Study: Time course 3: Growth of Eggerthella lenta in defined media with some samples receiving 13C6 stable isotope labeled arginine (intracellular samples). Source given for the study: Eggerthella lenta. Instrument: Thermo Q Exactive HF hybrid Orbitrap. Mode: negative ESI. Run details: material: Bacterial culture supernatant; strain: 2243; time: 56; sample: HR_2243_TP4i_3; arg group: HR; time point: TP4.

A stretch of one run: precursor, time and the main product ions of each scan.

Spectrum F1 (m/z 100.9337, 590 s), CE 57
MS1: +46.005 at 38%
100.9329 <999>
99.1148 <696>

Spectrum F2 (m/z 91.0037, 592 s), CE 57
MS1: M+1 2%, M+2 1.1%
76.5944 <999>
65.5702 <919>
88.0684 <828>
70.7365 <785>
84.2743 <766>

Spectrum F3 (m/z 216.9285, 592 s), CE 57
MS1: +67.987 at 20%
96.9697 <999>
78.9591 <953>
116.9285 <192>
199.8511 <174>
198.9180 <142>
99.9258 <129>
179.8926 <21>

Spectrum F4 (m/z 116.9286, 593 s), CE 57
116.9286 <999>
99.9259 <693>
73.0295 <320>
100.9260 <34>
99.0090 <31>

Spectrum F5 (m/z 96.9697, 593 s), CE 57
78.9591 <999>
96.9696 <120>

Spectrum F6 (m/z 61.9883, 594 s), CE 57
61.9883 <999>

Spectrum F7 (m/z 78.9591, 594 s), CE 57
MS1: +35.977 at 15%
78.9591 <999>
63.9623 <12>
62.9643 <7>

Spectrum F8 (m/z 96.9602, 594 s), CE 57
78.9591 <999>
96.9602 <132>
79.9575 <25>

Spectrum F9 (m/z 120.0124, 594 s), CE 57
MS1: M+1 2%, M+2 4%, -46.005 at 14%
106.2764 <999>
63.5535 <938>
50.2896 <865>

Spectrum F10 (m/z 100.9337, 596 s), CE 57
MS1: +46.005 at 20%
99.9259 <999>
100.9260 <46>
100.9466 <12>
99.9465 <11>
100.9326 <10>
100.9604 <10>

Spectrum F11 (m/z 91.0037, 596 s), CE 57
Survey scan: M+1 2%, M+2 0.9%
80.3108 <999>

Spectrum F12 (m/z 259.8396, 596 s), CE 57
179.8825 <999>
99.9259 <442>
259.8395 <213>
115.9207 <118>

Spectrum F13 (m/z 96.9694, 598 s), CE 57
79.9575 <999>
78.9591 <957>

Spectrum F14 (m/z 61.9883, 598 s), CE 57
61.9883 <999>

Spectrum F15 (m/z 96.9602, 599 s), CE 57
96.9602 <999>
78.9591 <379>
79.9574 <195>

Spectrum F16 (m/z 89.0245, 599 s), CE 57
89.0245 <999>

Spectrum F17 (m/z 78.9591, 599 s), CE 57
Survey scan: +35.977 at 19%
78.9591 <999>
63.9624 <13>

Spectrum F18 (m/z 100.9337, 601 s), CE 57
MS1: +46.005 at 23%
99.9259 <999>
100.9259 <51>
100.9466 <19>
100.9328 <15>

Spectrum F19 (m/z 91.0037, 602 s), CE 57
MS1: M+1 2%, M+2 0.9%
69.1799 <999>
68.0656 <924>
61.1108 <899>
50.1454 <828>

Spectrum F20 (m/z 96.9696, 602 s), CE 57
78.9591 <999>
79.9575 <170>
96.9695 <114>

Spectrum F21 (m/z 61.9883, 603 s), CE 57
61.9883 <999>

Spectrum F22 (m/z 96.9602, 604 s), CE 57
78.9591 <999>
96.9602 <615>
79.9574 <123>

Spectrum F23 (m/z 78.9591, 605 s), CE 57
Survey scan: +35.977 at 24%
78.9591 <999>
63.9624 <11>

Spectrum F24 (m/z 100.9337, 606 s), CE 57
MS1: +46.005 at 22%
100.9328 <999>
83.1101 <469>

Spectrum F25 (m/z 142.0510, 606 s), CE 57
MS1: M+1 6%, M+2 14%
142.0504 <999>
60.2252 <443>
64.1868 <382>
50.5915 <381>

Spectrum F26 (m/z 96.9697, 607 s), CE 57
78.9591 <999>
96.9695 <121>
79.9574 <76>

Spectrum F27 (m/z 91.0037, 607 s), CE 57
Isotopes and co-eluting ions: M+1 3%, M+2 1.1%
72.7945 <999>
59.4731 <981>
63.6317 <849>

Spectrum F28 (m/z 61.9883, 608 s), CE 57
61.9883 <999>

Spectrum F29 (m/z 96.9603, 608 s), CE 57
78.9591 <999>
96.9600 <294>
79.9575 <72>

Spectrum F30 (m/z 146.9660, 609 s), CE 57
61.9883 <999>
102.9486 <154>
123.9458 <136>
87.9254 <93>
90.9334 <68>
58.9036 <53>

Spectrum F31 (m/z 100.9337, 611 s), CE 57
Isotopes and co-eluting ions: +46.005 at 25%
99.9259 <999>
100.9260 <50>
99.9050 <17>
100.9328 <12>
100.9621 <7>

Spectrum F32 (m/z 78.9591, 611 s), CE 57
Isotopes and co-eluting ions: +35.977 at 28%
78.9591 <999>
63.9624 <13>
62.9640 <11>

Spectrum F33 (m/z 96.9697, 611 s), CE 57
78.9591 <999>
96.9696 <128>
79.9574 <45>

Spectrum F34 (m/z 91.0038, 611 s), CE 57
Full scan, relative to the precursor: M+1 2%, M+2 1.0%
87.7820 <999>

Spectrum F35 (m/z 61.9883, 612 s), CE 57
61.9883 <999>

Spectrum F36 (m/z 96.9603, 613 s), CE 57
78.9591 <999>
96.9602 <220>
79.9574 <41>

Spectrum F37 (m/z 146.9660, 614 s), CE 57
61.9883 <999>
123.9461 <120>
102.9486 <83>
87.9253 <48>
96.8803 <29>
98.9413 <27>

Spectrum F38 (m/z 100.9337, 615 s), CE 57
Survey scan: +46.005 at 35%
100.9334 <999>
67.0422 <451>
71.0475 <424>

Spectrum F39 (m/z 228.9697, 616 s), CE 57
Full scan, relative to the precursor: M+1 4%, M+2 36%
111.1330 <999>
125.1909 <909>
85.5481 <887>
54.6810 <886>
97.6780 <839>
120.8945 <836>
66.1868 <827>
97.1813 <821>

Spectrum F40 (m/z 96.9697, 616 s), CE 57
78.9591 <999>
96.9696 <136>
79.9574 <31>

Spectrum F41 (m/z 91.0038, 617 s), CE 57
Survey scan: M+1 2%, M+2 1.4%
88.0951 <999>
83.7621 <944>
88.0886 <941>
62.1168 <891>
64.7021 <830>
53.1619 <778>

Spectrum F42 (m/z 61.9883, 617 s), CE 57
61.9883 <999>

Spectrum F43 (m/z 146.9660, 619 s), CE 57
61.9883 <999>
102.9488 <64>
123.9462 <55>
79.6653 <33>
77.3301 <32>
134.1858 <30>

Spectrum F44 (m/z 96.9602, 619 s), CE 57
78.9591 <999>
96.9602 <159>
79.9574 <33>

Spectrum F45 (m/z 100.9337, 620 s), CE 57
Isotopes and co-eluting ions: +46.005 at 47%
100.9332 <999>
60.9620 <444>
56.9376 <372>

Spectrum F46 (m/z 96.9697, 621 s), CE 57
78.9591 <999>
96.9696 <114>
79.9574 <26>

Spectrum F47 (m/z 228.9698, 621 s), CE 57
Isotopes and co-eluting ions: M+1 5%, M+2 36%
97.9321 <999>
79.6702 <951>
60.8750 <918>
120.4847 <898>
73.8120 <891>
61.5217 <850>
133.6464 <846>
66.3773 <824>
139.4978 <791>
70.6804 <753>

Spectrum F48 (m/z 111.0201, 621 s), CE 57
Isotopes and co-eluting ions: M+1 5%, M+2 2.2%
111.0198 <999>
56.2480 <189>
55.5533 <170>

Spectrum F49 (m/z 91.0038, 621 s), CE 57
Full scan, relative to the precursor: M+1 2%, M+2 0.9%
83.3040 <999>
61.9725 <978>

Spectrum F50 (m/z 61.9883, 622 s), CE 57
61.9883 <999>

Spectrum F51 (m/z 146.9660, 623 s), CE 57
61.9883 <999>
102.9488 <78>
123.9463 <75>
87.9254 <32>
90.9336 <29>
120.8677 <20>

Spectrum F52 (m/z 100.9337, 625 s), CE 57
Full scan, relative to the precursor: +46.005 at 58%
59.0277 <999>

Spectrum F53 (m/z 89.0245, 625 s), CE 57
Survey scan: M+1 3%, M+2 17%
89.0245 <999>
72.3955 <70>

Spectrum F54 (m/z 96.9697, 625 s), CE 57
78.9591 <999>
96.9696 <115>
79.9574 <22>

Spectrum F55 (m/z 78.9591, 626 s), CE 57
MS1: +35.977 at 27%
78.9591 <999>
63.9624 <17>

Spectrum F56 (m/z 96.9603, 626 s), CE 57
78.9591 <999>
96.9602 <99>

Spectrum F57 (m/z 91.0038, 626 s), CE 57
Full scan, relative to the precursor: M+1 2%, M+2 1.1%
60.6252 <999>

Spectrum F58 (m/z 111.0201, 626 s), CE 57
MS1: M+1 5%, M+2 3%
111.0200 <999>
70.8412 <152>
65.2354 <144>
65.9346 <144>
61.6370 <129>

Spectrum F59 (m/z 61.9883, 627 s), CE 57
61.9883 <999>

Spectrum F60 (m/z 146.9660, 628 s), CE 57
61.9883 <999>
102.9487 <85>
123.9461 <61>
87.9253 <36>
103.9202 <24>
90.9338 <23>
